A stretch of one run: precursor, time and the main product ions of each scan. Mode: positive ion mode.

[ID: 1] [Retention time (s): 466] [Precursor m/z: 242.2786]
mass/charge    Relative
-----------------------------
79.0523        493
85.1011        1000
94.0707        451
224.1614       225

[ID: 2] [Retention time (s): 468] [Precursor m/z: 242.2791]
mass/charge    Relative
-----------------------------
81.0695        314
85.0999        1000
129.0894       219

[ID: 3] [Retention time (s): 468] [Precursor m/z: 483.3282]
mass/charge    Relative
-----------------------------
83.0843        28
86.0977        28
227.2104       45
243.1671       42
297.2797       26
367.1570       27
383.1320       33
443.2907       22
456.1086       38
465.3806       23
481.2870       80
481.3506       1000
481.5538       31
483.3293       289

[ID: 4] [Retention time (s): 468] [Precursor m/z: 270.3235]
mass/charge    Relative
-----------------------------
85.1010        1000
135.1145       634
139.9361       780
267.2681       439

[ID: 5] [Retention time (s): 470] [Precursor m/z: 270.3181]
mass/charge    Relative
-----------------------------
85.0971        49
102.0911       61
148.0863       54
194.9052       56
197.0841       47
270.3156       1000

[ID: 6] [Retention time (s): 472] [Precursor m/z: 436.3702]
mass/charge    Relative
-----------------------------
89.0586        199
98.9840        1000
116.9936       113
173.1351       55
187.0975       89
194.9968       65
227.2046       69
267.1437       86
267.1836       107
268.1802       58
297.2033       103
323.1825       82
349.2601       79
357.2221       65

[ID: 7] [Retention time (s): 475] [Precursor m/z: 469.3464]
mass/charge    Relative
-----------------------------
171.1350       65
227.1541       53
227.1996       165
230.9519       52
392.8575       47
415.2854       43
421.8517       49
450.2176       49
466.2865       56
466.5200       72
467.0518       46
467.3318       45
467.5316       101
469.3501       1000

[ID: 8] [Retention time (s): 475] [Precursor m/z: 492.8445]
mass/charge    Relative
-----------------------------
85.1019        23
87.0455        21
89.0600        157
133.0845       182
134.0912       21
171.1413       35
177.1124       107
190.1207       27
199.1711       35
227.2001       39
267.2685       53
311.2943       1000
312.2957       177

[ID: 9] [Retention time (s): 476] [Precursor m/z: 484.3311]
mass/charge    Relative
-----------------------------
83.0832        27
87.0428        29
89.0569        47
123.1176       38
133.0859       69
144.0773       25
177.1108       31
188.1017       36
210.1194       43
227.1939       27
267.2699       40
311.2943       1000
312.2956       134
443.3818       26

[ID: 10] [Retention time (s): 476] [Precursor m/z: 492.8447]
mass/charge    Relative
-----------------------------
89.0583        128
95.0846        27
97.1011        24
131.0684       26
133.0851       123
171.1368       24
177.1110       66
199.1266       28
227.2006       22
267.2665       26
268.2717       29
311.2949       1000
312.2981       127

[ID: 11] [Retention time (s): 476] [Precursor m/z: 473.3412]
mass/charge    Relative
-----------------------------
87.0423        33
89.0584        309
133.0849       173
155.1008       25
171.1366       81
175.0937       36
177.1134       129
221.1381       32
227.2016       29
265.1648       31
311.2957       1000
312.2971       198
313.3002       35
471.3303       45

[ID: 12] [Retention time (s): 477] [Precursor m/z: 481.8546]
mass/charge    Relative
-----------------------------
85.0980        44
89.0613        132
95.0861        40
133.0873       115
188.1035       36
227.2019       31
239.1533       33
267.2670       73
311.2941       1000
312.3009       136
313.3020       32
463.3937       80
464.4102       54
480.3007       71

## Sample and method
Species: Homo sapiens
Acquired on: maXis
Study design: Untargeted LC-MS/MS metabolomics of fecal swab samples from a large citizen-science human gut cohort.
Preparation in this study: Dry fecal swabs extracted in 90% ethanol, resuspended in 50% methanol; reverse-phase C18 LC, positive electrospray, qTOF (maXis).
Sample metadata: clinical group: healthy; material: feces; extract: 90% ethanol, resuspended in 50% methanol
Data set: AmericanGut3K dataset
